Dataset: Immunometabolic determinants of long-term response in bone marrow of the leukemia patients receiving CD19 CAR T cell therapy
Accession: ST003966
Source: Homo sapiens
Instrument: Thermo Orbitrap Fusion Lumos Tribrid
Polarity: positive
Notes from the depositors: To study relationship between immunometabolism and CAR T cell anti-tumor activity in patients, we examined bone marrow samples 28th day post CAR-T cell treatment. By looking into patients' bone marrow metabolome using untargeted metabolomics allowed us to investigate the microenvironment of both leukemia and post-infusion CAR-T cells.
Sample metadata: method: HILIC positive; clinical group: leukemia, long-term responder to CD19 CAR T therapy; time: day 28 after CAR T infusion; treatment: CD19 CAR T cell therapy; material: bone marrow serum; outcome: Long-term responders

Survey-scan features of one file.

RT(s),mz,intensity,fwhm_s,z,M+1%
207,734.5671,8.6e5,19,-,-
207,352.3210,5.3e5,47,1,32
207,230.1751,1.7e5,38,-,-
208,248.2221,6.8e5,10,-,-
208,196.1260,1.7e5,52,-,-
208,106.0862,2.9e5,35,-,-
209,730.5379,1.7e6,16,-,-
209,137.0458,3.6e5,12,-,-
209,101.0597,1.6e5,37,-,-
209,735.5716,3.3e5,18,1,30
209,768.5520,2.6e5,18,1,62
209,204.1053,1.6e5,16,-,-
210,130.0863,2.4e5,43,-,-
210,191.0703,2.0e5,48,-,-
210,274.2741,3.3e5,35,-,-
210,268.9984,2.1e5,6,-,-
211,144.9822,1.6e6,89,-,-
211,146.9803,7.5e5,84,-,-
211,104.9922,3.2e5,7,-,-
211,766.5360,2.4e5,15,1,58
211,186.9956,1.9e5,4,-,-
211,149.0709,8.4e5,120,-,-
211,177.0659,2.6e5,39,-,-
211,707.5410,2.0e5,18,-,-
212,427.1669,4.0e5,55,-,-
212,232.9982,2.6e5,58,-,-
212,234.1490,2.1e5,49,-,-
212,192.1747,1.8e5,19,-,-
213,125.0709,9.3e5,21,-,-
213,178.2905,7.7e5,2,-,-
213,363.1803,2.2e5,9,-,-
213,163.1481,1.6e5,32,-,-
213,148.0604,4.5e5,55,-,-
213,217.1047,3.0e5,10,-,-
213,330.2639,2.1e5,36,-,-
214,124.0869,1.8e6,3,-,-
214,114.0661,7.6e5,5,-,-
214,301.0896,2.1e5,39,-,-
214,478.3286,1.7e5,13,-,-
215,194.1176,8.3e5,92,-,-
215,219.0571,4.7e5,42,-,-
215,704.5219,3.3e5,19,1,57
215,251.1853,2.5e5,96,-,-
215,290.2691,1.8e5,18,-,-
215,262.1439,5.8e5,49,-,-
215,380.1678,5.6e5,44,-,-
215,162.0549,2.8e5,30,-,-
215,702.5628,2.3e5,4,-,-
215,242.2116,2.0e5,39,-,-
215,485.2573,2.0e5,34,-,-
216,764.5219,2.5e5,13,-,-
216,136.0617,2.3e5,11,-,-
216,270.2427,1.7e5,27,-,-
216,349.1354,1.5e5,27,-,-
217,280.1366,5.7e5,40,-,-
217,490.2799,5.2e5,46,-,-
217,148.0968,4.1e5,45,-,-
217,395.2944,2.7e5,15,-,-
217,286.0979,2.0e5,30,-,-
217,124.0869,1.8e6,5,-,-
217,151.0615,1.2e6,17,1,8
217,114.0913,1.1e6,13,-,-
217,270.1028,5.0e5,11,-,-
217,706.5371,4.5e5,17,-,-
217,128.1069,4.5e5,48,-,-
217,147.0804,3.9e5,44,-,-
217,276.1958,2.1e5,23,-,-
217,468.3890,2.1e5,26,-,-
217,173.1325,2.0e5,30,-,-
217,214.1437,1.7e5,15,-,-
217,168.0655,1.6e5,40,-,-
218,156.1131,5.5e5,48,-,-
218,484.3631,4.6e5,16,1,36
218,740.5220,3.8e5,12,1,46
218,163.0502,2.6e5,32,-,-
218,277.1546,2.4e5,22,-,-
218,537.1915,2.2e5,34,-,-
218,135.0440,2.2e5,35,-,-
218,396.1988,1.6e5,33,-,-
218,377.1664,1.2e6,239,-,-
218,283.1039,4.3e5,16,-,-
218,534.2570,1.7e5,13,-,-
218,250.1439,1.6e5,37,-,-
218,180.1020,1.6e5,19,-,-
219,264.1761,4.0e5,43,-,-
220,139.0502,2.2e5,20,-,-
220,228.0198,5.3e5,33,-,-
220,121.0648,4.2e5,45,-,-
220,168.9825,2.2e5,31,-,-
220,121.1012,1.7e5,26,-,-
221,222.1490,1.7e5,33,-,-
221,178.2898,5.6e5,2,-,-
221,136.0616,3.5e5,8,-,-
221,109.0648,1.8e5,41,-,-
221,311.1855,1.7e5,27,-,-
222,124.0869,1.9e6,5,-,-
222,125.0709,9.6e5,10,-,-
222,86.0600,7.8e5,45,-,-
222,338.1576,3.2e5,38,-,-
222,265.1565,2.5e5,4,-,-
222,229.1993,2.1e5,18,-,-
222,208.9986,1.6e5,40,-,-
222,229.0038,1.1e6,39,-,-
222,191.1431,2.2e5,11,-,-
222,461.2069,2.2e5,34,-,-
222,491.2832,2.1e5,41,-,-
222,227.1836,2.0e5,24,-,-
222,150.0994,1.8e5,44,-,-
222,224.1758,1.8e5,18,-,-
222,462.2023,1.8e5,33,-,-
222,88.0505,1.7e5,18,-,-
222,161.0709,1.6e5,32,-,-
222,482.3608,1.6e5,14,-,-
222,413.3052,1.5e5,21,-,-
223,97.0760,8.2e5,34,-,-
223,378.1699,4.2e5,56,-,-
223,397.9629,1.9e5,23,-,-
223,264.1381,1.6e5,12,-,-
224,338.3417,2.1e5,34,-,-
225,158.9640,1.8e5,11,-,-
225,116.1070,1.7e5,44,-,-
225,264.1429,4.2e5,43,-,-
225,680.4800,1.6e5,33,-,-
226,111.0553,9.9e5,17,-,-
226,135.0553,6.4e5,19,-,-
226,99.0553,5.6e5,42,-,-
226,184.0638,4.5e5,18,-,-
226,742.5372,3.6e5,21,1,47
226,250.0253,3.0e5,36,-,-
226,86.0600,7.7e5,7,-,-
226,178.2879,6.1e5,4,-,-
226,271.0143,3.4e5,20,-,-
226,136.0618,3.0e5,13,-,-
226,292.1182,2.6e5,36,-,-
226,103.1310,2.5e5,78,-,-
226,84.0808,1.6e5,60,-,-
227,264.1728,3.5e5,32,-,-
227,381.1710,1.7e5,46,-,-
228,267.1422,2.8e5,54,-,-
228,211.9931,2.7e5,32,-,-
228,354.3367,2.0e5,48,-,-
228,213.1133,1.8e5,42,-,-
228,295.1373,2.5e5,48,-,-
228,210.0090,2.1e5,35,-,-
228,542.3224,1.8e5,29,-,-
228,294.2065,1.6e5,33,-,-
229,162.0661,7.6e5,33,-,-
229,663.4535,4.6e5,44,1,49
229,478.2926,2.1e5,14,-,-
229,310.2014,1.9e5,58,-,-
229,124.0869,1.9e6,7,-,-
229,113.0458,3.0e5,41,-,-
229,268.9984,2.1e5,12,-,-
230,246.2065,4.0e5,14,-,-
230,179.1179,2.2e5,33,-,-
230,287.1100,1.7e5,17,-,-
230,114.0912,1.1e6,10,-,-
230,495.3275,2.0e5,35,-,-
230,111.0804,1.8e5,25,-,-
231,254.0177,1.8e5,32,-,-
231,225.1346,1.8e5,35,-,-
231,332.1492,1.8e5,9,-,-
231,214.9875,1.7e5,17,-,-
231,125.0903,1.7e5,44,-,-
232,108.0556,7.9e5,28,-,-
232,264.1463,4.2e5,36,-,-
232,115.0631,3.1e5,3,-,-
232,578.2543,2.7e5,21,-,-
232,169.0971,2.4e5,20,-,-
232,81.0698,2.0e5,15,-,-
232,198.1488,1.9e5,47,-,-
232,520.2538,1.6e5,36,-,-
232,354.2274,1.6e5,36,-,-
232,111.0552,1.2e6,2,1,7
232,257.1133,1.0e6,17,-,-
232,130.1590,6.9e5,64,-,-
232,253.0206,6.4e5,33,-,-
232,267.0837,2.5e5,16,-,-
232,299.1619,2.1e5,42,-,-
232,296.1317,1.7e5,35,-,-
232,107.0855,1.5e5,45,-,-
233,124.0869,1.9e6,5,-,-
233,114.0691,4.0e5,5,-,-
233,177.0910,2.8e5,30,-,-
233,283.0786,1.9e5,24,-,-
233,230.0040,1.7e5,10,-,-
233,81.0447,7.2e5,33,-,-
233,568.3392,1.8e5,43,-,-
233,107.0604,1.7e5,31,-,-
234,114.0611,3.1e5,5,-,-
235,115.0631,7.5e5,3,-,-
235,104.9922,3.1e5,6,-,-
235,268.9983,2.7e5,8,-,-
235,152.0473,1.8e5,46,-,-
236,128.0818,1.9e5,18,-,-
236,550.6287,1.7e5,31,-,-
237,81.0447,6.4e5,4,-,-
238,111.0553,1.2e6,9,-,-
238,86.0600,8.2e5,7,-,-
239,124.0869,1.9e6,33,-,-
239,716.5219,2.8e5,18,-,-
240,178.2875,6.9e5,4,-,-
240,217.0145,2.5e5,31,-,-
240,350.3264,1.7e5,39,-,-
240,158.1175,1.7e5,22,-,-
240,499.3852,3.4e5,13,1,37
240,407.1923,1.9e5,9,-,-
241,391.1976,1.7e5,12,-,-
241,202.1746,1.6e5,5,-,-
241,114.0563,2.9e5,7,-,-
241,499.3487,1.5e5,6,-,-
243,178.2891,6.8e5,7,-,-
243,102.0913,3.2e5,84,-,-
243,519.3252,1.9e5,6,-,-
243,776.5123,1.8e5,15,-,-
244,181.0530,2.2e5,28,-,-
247,227.1380,2.4e5,11,-,-
247,219.0128,1.6e5,18,-,-
248,307.1402,2.5e5,27,-,-
248,115.0729,1.9e5,11,-,-
248,97.0760,7.1e5,28,-,-
249,86.0600,9.3e5,20,-,-
249,104.9921,1.8e5,4,-,-
249,99.0423,1.6e5,9,-,-
250,83.0603,1.8e6,7,-,-
250,213.9914,4.8e5,22,-,-
250,300.2020,1.9e5,5,-,-
250,319.2844,1.6e5,6,-,-
251,235.9734,6.6e5,26,-,-
251,229.1307,2.7e5,18,-,-
253,283.0255,5.8e5,29,-,-
253,178.2897,5.5e5,6,-,-
253,112.7684,2.9e5,13,-,-
253,115.3861,2.7e5,16,-,-
253,111.0554,1.3e6,9,-,-
255,115.0740,2.4e5,15,-,-
255,289.0471,8.0e5,24,-,-
255,114.2338,4.2e5,11,-,-
255,114.0906,4.1e5,9,-,-
255,118.0649,2.5e5,5,-,-
255,495.3267,1.8e5,9,-,-
255,72.0443,1.8e5,12,-,-
255,568.3395,1.7e5,2,-,-
255,210.1600,1.7e5,8,-,-
256,108.0556,7.2e5,12,-,-
256,114.0773,7.1e5,6,-,-
256,116.0662,3.5e5,19,-,-
256,175.0865,1.9e5,5,-,-
256,446.1811,1.8e5,5,-,-
257,609.3985,4.8e5,22,-,-
257,272.1500,1.8e5,5,-,-
258,178.2879,1.2e6,3,-,-
258,86.0712,5.9e5,21,-,-
258,396.0843,3.1e5,20,-,-
258,327.0504,9.5e5,19,-,-
258,112.7690,3.0e5,10,-,-
259,249.1071,6.9e5,16,-,-
259,172.1193,2.2e5,20,-,-
259,130.0611,2.0e5,23,-,-
259,338.1572,1.6e5,6,-,-
259,228.1221,1.1e6,20,-,-
259,349.0323,2.9e5,20,-,-
259,152.0221,2.8e5,8,-,-
260,83.0603,1.7e6,4,-,-
260,251.1016,2.0e5,10,-,-
260,328.0517,1.8e5,13,-,-
261,114.3754,1.9e5,5,-,-
261,482.4050,1.8e5,36,-,-
261,114.0738,1.8e6,13,-,-
261,424.3633,2.2e5,14,-,-
261,637.4300,2.1e5,23,-,-
261,267.2066,1.7e5,10,-,-
261,214.9876,1.6e5,5,-,-
262,291.0453,4.3e5,25,-,-
262,111.0554,1.8e6,9,-,-
262,115.0728,3.4e5,6,-,-
263,108.0556,9.1e5,6,-,-
263,761.5872,2.0e5,11,-,-
264,178.2900,7.7e5,6,-,-
264,312.0266,2.1e5,11,-,-
265,112.0506,5.7e5,6,-,-
265,129.0658,9.5e5,11,-,-
265,137.0339,3.6e5,9,-,-
265,272.0868,2.3e5,13,-,-
266,137.0590,3.4e5,11,-,-
266,268.1040,1.6e5,7,-,-
266,142.0862,4.7e5,15,-,-
267,108.0556,1.2e6,5,-,-
267,264.1743,3.3e5,23,-,-
267,154.0724,2.8e5,8,-,-
267,236.9713,2.7e5,11,-,-
267,125.0709,1.1e6,43,-,-
267,286.1036,4.3e5,9,-,-
267,335.2793,4.1e5,50,-,-
268,139.0498,6.0e5,14,-,-
268,154.0611,5.3e5,10,-,-
269,274.0808,1.8e5,7,-,-
269,137.2665,1.7e5,7,-,-
269,125.0709,1.2e6,3,-,-
269,424.3425,2.3e5,22,-,-
270,119.0352,6.1e5,14,-,-
270,232.0640,2.6e5,10,-,-
270,335.0060,2.2e5,11,-,-
270,782.5687,2.0e5,28,-,-
270,449.1933,1.6e5,6,-,-
270,110.0349,8.0e5,11,-,-
270,97.0760,7.5e5,5,-,-
270,295.0665,7.0e5,9,-,-
270,239.9942,3.1e5,6,-,-
270,400.3422,2.9e5,23,-,-
270,94.0399,2.5e5,10,-,-
271,124.0869,1.9e6,2,-,-
271,258.9531,3.8e5,10,-,-
271,304.0110,2.0e5,10,-,-
271,108.0556,1.7e6,4,-,-
271,129.0658,1.4e6,6,-,-
271,97.0396,7.8e5,13,-,-
271,175.0016,4.4e5,10,-,-
271,380.2291,3.2e5,7,-,-
271,702.5625,2.1e5,34,-,-
271,214.9875,1.8e5,36,-,-
271,242.2116,1.7e5,20,-,-
271,136.0622,1.6e5,6,-,-
272,262.1439,5.3e5,43,-,-
272,307.0065,5.0e5,12,-,-
272,280.1366,4.9e5,41,-,-
272,354.3369,1.7e5,9,-,-
273,88.0756,5.7e5,13,-,-
273,350.1577,3.0e5,38,-,-
273,464.3863,2.9e5,11,-,-
273,130.0863,2.1e5,25,-,-
273,363.1546,1.7e5,45,-,-
273,137.0353,4.2e5,4,-,-
273,272.1503,1.6e5,47,-,-
274,261.1599,3.0e5,39,-,-
274,214.1437,1.7e5,39,-,-
274,81.0447,1.0e6,18,-,-
275,97.0760,7.2e5,6,-,-
275,178.2902,5.9e5,3,-,-
275,170.1175,2.1e5,40,-,-
276,112.0505,8.3e5,3,-,-
276,520.2538,1.6e5,22,-,-
277,198.0622,1.9e5,14,-,-
277,163.0695,1.6e5,22,-,-
277,436.2695,1.6e5,25,-,-
277,116.1069,5.3e5,13,-,-
277,123.0804,4.0e5,42,-,-
277,277.1545,2.0e5,40,-,-
277,191.0703,1.9e5,19,-,-
278,269.0995,1.8e6,25,-,-
278,266.1387,1.1e6,44,-,-
278,97.0396,1.1e6,5,-,-
278,139.1229,9.9e5,108,-,-
278,114.0913,9.3e5,7,-,-
278,533.2547,8.2e5,44,1,20
278,229.0038,8.1e5,35,-,-
278,178.2874,6.7e5,8,-,-
278,150.0761,4.4e5,20,-,-
278,205.1335,2.8e5,45,-,-
278,774.5640,2.8e5,14,1,55
278,250.0253,2.4e5,37,-,-
278,135.0440,2.3e5,32,-,-
278,146.0600,2.1e5,37,-,-
278,283.0787,2.0e5,40,-,-
278,191.0815,1.9e5,25,-,-
278,381.1711,1.8e5,22,-,-
278,173.1325,1.8e5,17,-,-
278,153.0659,1.6e5,8,-,-
278,150.0994,1.6e5,32,-,-
278,294.1339,1.2e6,46,-,-
278,74.0600,8.9e5,14,-,-
278,289.2569,3.0e5,21,-,-
278,95.0855,2.7e5,40,-,-
278,128.0706,2.6e5,18,-,-
278,148.0604,2.0e5,18,-,-
278,550.6287,1.8e5,38,-,-
278,330.2640,1.7e5,39,-,-
279,305.2689,3.6e5,43,-,-
279,338.1577,2.8e5,31,-,-
279,211.9930,2.2e5,32,-,-
279,606.2858,1.7e5,27,-,-
279,89.0597,1.5e5,52,-,-
279,125.0709,1.4e6,6,-,-
279,301.0895,1.8e5,16,-,-
279,123.1168,1.5e5,23,-,-
280,253.0207,4.2e5,27,-,-
280,271.0143,2.5e5,24,-,-
280,267.0838,2.1e5,24,-,-
281,146.9803,5.7e5,39,-,-
281,249.1598,2.7e5,43,-,-
281,81.0447,1.2e6,5,-,-
281,112.0505,8.9e5,9,-,-
281,244.1908,5.8e5,45,-,-
281,121.0647,3.7e5,44,-,-
281,258.1086,3.6e5,16,-,-
281,118.0321,2.0e5,15,-,-
281,227.1836,1.9e5,18,-,-
281,152.0706,1.7e5,21,-,-
281,111.0804,1.6e5,11,-,-
282,264.1429,3.5e5,36,-,-
